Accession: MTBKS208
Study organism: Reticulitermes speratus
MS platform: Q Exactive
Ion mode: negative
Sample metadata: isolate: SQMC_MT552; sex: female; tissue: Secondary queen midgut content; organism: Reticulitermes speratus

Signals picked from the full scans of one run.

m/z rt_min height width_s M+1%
323.9099 22.44 1.4e4 35 -
558.7956 22.48 1.6e4 32 -
572.7900 22.48 1.6e4 81 -
480.1710 22.50 1.4e4 11 -
476.8308 22.57 1.8e4 65 -
535.8063 22.57 1.6e4 44 -
521.8096 22.60 2.4e4 30 -
465.8200 22.60 1.7e4 60 -
469.7805 22.67 2.9e4 14 -
466.8164 22.67 2.9e4 12 -
498.7838 22.67 2.6e4 11 -
232.9311 22.67 2.6e4 13 -
487.8108 22.67 2.6e4 13 -
566.7726 22.67 2.3e4 20 -
534.8049 22.67 2.3e4 45 -
434.8933 22.67 2.1e4 38 -
361.9708 22.67 2.0e4 38 -
266.9684 22.67 2.0e4 15 -
379.8776 22.67 1.9e4 17 -
602.7929 22.67 1.8e4 34 -
311.8517 22.67 1.8e4 13 -
349.9060 22.67 1.7e4 60 -
264.0302 22.67 1.7e4 32 -
491.8248 22.67 1.5e4 28 -
508.7789 22.67 1.5e4 51 -
573.7903 22.71 1.8e4 44 -
495.8442 22.71 1.6e4 114 -
521.8455 22.71 1.5e4 31 -
257.9933 22.74 1.6e4 200 -
274.8903 22.74 1.5e4 89 -
242.1761 22.78 1.4e4 66 -
243.9468 22.81 1.5e4 34 -
351.9418 22.81 1.4e4 38 -
526.8482 22.84 1.6e4 38 -
438.9181 22.84 1.4e4 67 -
555.7979 22.86 1.6e4 28 -
422.9447 22.86 1.5e4 62 -
439.8150 22.86 1.4e4 30 -
547.1545 22.88 1.9e4 46 -
446.8329 22.88 1.8e4 19 -
296.9974 22.88 1.7e4 107 -
346.9246 22.91 1.8e4 32 -
558.7955 22.91 1.6e4 23 -
586.8191 22.94 2.2e4 32 -
374.8956 22.94 1.6e4 124 -
657.5063 22.97 2.9e4 9 -
459.8751 22.97 1.9e4 55 -
316.8754 22.97 1.8e4 19 -
624.7828 22.97 1.4e4 12 -
348.9286 22.97 1.4e4 78 -
328.8848 23.00 1.8e4 44 -
411.8817 23.00 1.5e4 38 -
453.8573 23.00 1.5e4 74 -
363.8763 23.03 1.8e4 24 -
634.7609 23.03 1.6e4 39 -
393.8935 23.06 2.8e4 68 -
460.8570 23.06 1.8e4 74 -
427.8573 23.09 2.3e4 37 -
469.8665 23.13 1.4e4 18 -
627.4957 23.16 2.1e4 7 -
601.7944 23.16 2.0e4 111 -
585.8202 23.18 1.8e4 128 -
526.8480 23.18 1.5e4 45 -
424.9104 23.18 1.5e4 35 -
339.8383 23.18 1.4e4 30 -
505.8351 23.25 1.4e4 20 -
703.2623 23.27 1.7e4 46 -
562.8139 23.30 1.6e4 60 -
268.0074 23.34 1.4e4 31 -
521.8450 23.37 1.4e4 19 -
379.8664 23.39 1.8e4 16 -
385.8339 23.39 1.5e4 70 -
340.8541 23.39 1.4e4 14 -
452.8468 23.43 1.6e4 32 -
289.9373 23.45 1.9e4 128 -
400.9088 23.47 1.8e4 28 -
492.8559 23.47 1.5e4 23 -
602.7931 23.47 1.5e4 25 -
480.9897 23.47 1.5e4 84 -
230.9859 23.50 1.5e4 133 -
453.8828 23.50 1.4e4 37 -
321.9043 23.53 2.3e4 58 -
294.9541 23.55 1.4e4 60 -
523.7745 23.58 1.5e4 99 -
333.8945 23.61 1.8e4 99 -
520.7767 23.61 1.8e4 43 -
439.8880 23.64 3.2e4 273 -
236.9294 23.64 2.9e4 31 -
453.2710 23.73 2.6e4 30 -
575.7898 23.73 1.8e4 22 -
431.8914 23.73 1.7e4 92 -
249.9848 23.73 1.4e4 23 -
271.9216 23.73 1.4e4 38 -
555.7988 23.76 1.8e4 26 -
542.8223 23.76 1.7e4 144 -
469.8655 23.76 1.5e4 40 -
304.9583 23.76 1.5e4 67 -
660.7092 23.76 1.4e4 13 -
669.4589 23.79 2.5e4 15 -
443.8655 23.79 1.6e4 21 -
